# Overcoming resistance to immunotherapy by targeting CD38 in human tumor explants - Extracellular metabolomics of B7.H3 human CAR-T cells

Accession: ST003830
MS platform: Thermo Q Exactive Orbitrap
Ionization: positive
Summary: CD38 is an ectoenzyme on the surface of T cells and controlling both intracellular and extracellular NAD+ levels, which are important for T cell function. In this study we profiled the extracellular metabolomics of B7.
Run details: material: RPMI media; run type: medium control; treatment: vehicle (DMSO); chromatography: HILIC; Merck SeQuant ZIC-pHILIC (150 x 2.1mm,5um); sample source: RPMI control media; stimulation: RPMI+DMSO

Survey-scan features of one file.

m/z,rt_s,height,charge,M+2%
167.082,148,8.4e7,1,-
169.134,148,7.1e6,1,-
181.026,152,1.1e7,1,-
104.071,153,4.9e6,1,-
172.133,153,4.6e6,1,-
166.098,159,2.4e7,-,-
185.092,159,8.7e6,1,3
125.071,159,6.3e6,1,-
151.097,161,1.7e7,1,-
73.076,161,1.4e7,-,-
98.071,161,1.1e7,-,-
112.087,161,9.7e6,-,-
101.071,161,5.1e6,-,-
97.076,161,4.7e6,-,-
137.082,161,4.4e6,-,-
140.082,161,4.1e6,-,-
168.123,161,3.7e6,1,-
194.081,163,2.8e7,1,-
167.082,163,1.8e7,-,-
124.063,165,7.6e6,1,-
137.071,165,3.9e6,-,-
171.077,166,5.6e6,1,-
215.103,166,3.8e6,1,-
154.098,170,4.4e6,-,-
111.055,172,5.2e6,1,-
169.097,172,3.8e6,1,-
166.098,173,1.2e8,1,-
149.071,173,1.3e7,1,-
190.098,173,7.8e6,1,-
79.021,175,1.5e7,-,-
124.059,175,7.2e6,-,-
102.055,176,1.6e7,1,-
118.086,177,5.3e6,-,-
112.087,178,1.8e7,-,-
73.076,178,1.3e7,-,-
98.071,178,1.1e7,-,-
137.082,178,8.6e6,-,-
140.082,178,7.4e6,-,-
83.060,178,7.1e6,-,-
124.087,178,6.4e6,-,-
101.071,178,6.2e6,-,-
110.071,178,6.2e6,-,-
151.098,178,5.0e6,-,-
97.076,178,4.5e6,-,-
122.071,178,4.4e6,-,-
179.093,178,4.0e6,-,-
123.055,181,6.8e8,1,-
243.098,181,7.4e7,1,1
79.021,181,4.0e7,1,5
155.082,181,3.9e7,1,-
134.081,181,2.2e7,1,23
124.052,182,5.1e6,1,-
123.060,183,5.9e6,-,-
123.051,184,4.7e6,-,-
167.093,187,4.9e7,1,-
425.138,187,7.6e6,1,5
90.055,187,5.2e6,1,-
263.096,189,6.6e6,1,5
190.050,189,4.7e6,1,-
246.170,190,1.1e7,1,-
141.066,190,4.9e6,-,-
200.056,190,4.2e6,-,-
355.063,191,1.4e8,1,4
192.087,191,2.3e7,1,-
120.066,191,1.9e7,1,-
136.087,191,6.8e6,1,-
85.076,191,4.0e6,-,-
140.082,191,3.9e6,-,-
184.108,196,6.9e6,1,-
113.071,198,6.4e6,1,-
102.055,199,4.4e6,1,-
187.071,199,4.4e6,1,25
204.123,207,4.0e6,1,-
112.087,210,8.9e6,-,-
137.082,210,4.7e6,-,-
185.092,212,1.1e8,1,-
167.082,212,8.8e6,1,-
207.074,212,5.4e6,1,-
127.087,214,4.2e7,1,-
169.061,214,8.4e6,1,-
95.060,216,7.5e6,-,-
202.071,216,6.3e6,1,-
73.076,218,3.7e6,-,-
170.081,219,4.6e8,-,-
113.071,219,8.6e7,1,-
95.060,219,9.7e6,1,-
200.056,220,7.6e6,1,-
232.154,222,3.3e7,1,1
171.077,222,4.9e6,1,-
199.080,222,4.5e6,-,-
170.081,224,5.6e8,1,1
152.071,224,7.9e7,1,-
134.060,224,1.2e7,1,-
153.074,224,6.5e6,1,-
196.078,224,4.3e6,1,-
274.055,224,4.0e6,-,-
347.141,225,8.4e6,1,2
98.071,225,5.5e6,-,-
73.076,225,5.3e6,-,-
101.071,225,4.0e6,-,-
